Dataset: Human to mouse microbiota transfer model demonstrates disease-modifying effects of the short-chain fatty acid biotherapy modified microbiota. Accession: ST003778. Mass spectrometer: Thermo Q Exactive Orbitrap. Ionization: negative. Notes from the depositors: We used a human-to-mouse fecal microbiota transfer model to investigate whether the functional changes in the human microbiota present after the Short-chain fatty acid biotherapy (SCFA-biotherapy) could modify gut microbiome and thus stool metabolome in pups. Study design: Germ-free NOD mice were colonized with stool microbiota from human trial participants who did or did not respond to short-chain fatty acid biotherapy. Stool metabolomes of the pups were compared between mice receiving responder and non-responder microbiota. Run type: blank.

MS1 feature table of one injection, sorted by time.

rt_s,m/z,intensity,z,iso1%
1077,396.8215,4.5e4,-,-
1077,424.8036,3.9e4,-,-
1078,450.8167,1.5e5,-,-
1078,350.8703,1.4e5,-,-
1078,299.8822,7.1e4,-,-
1078,472.8059,5.7e4,-,-
1078,513.7796,4.7e4,-,-
1078,484.7955,3.7e4,-,-
1079,349.8552,1.2e5,-,-
1079,154.9474,8.6e4,-,-
1079,293.8649,8.0e4,-,-
1079,202.9183,7.3e4,-,-
1079,411.8367,5.3e4,-,-
1079,533.7743,4.0e4,-,-
1080,346.8459,1.1e5,-,-
1080,399.8285,7.7e4,-,-
1080,419.8255,6.2e4,-,-
1080,535.2894,4.9e4,-,-
1080,555.7673,4.4e4,-,-
1080,372.8587,4.3e4,-,-
1080,512.7775,4.1e4,-,-
1080,511.7817,3.7e4,-,-
1080,558.7742,3.6e4,-,-
1080,556.7787,3.6e4,-,-
1080,481.7914,3.2e4,-,-
1081,516.7895,1.1e5,-,-
1081,369.8518,8.6e4,-,-
1081,285.8780,8.0e4,-,-
1081,502.7838,5.8e4,-,-
1081,544.7705,4.9e4,-,-
1081,413.8321,4.9e4,-,-
1081,441.8159,4.7e4,-,-
1081,469.7980,4.1e4,-,-
1081,622.7526,4.1e4,-,-
1081,405.8450,3.6e4,-,-
1082,296.8740,1.2e5,-,-
1082,416.8421,1.0e5,-,-
1082,151.0401,3.3e4,-,-
1082,708.6931,3.3e4,-,-
1082,250.9207,3.2e4,-,-
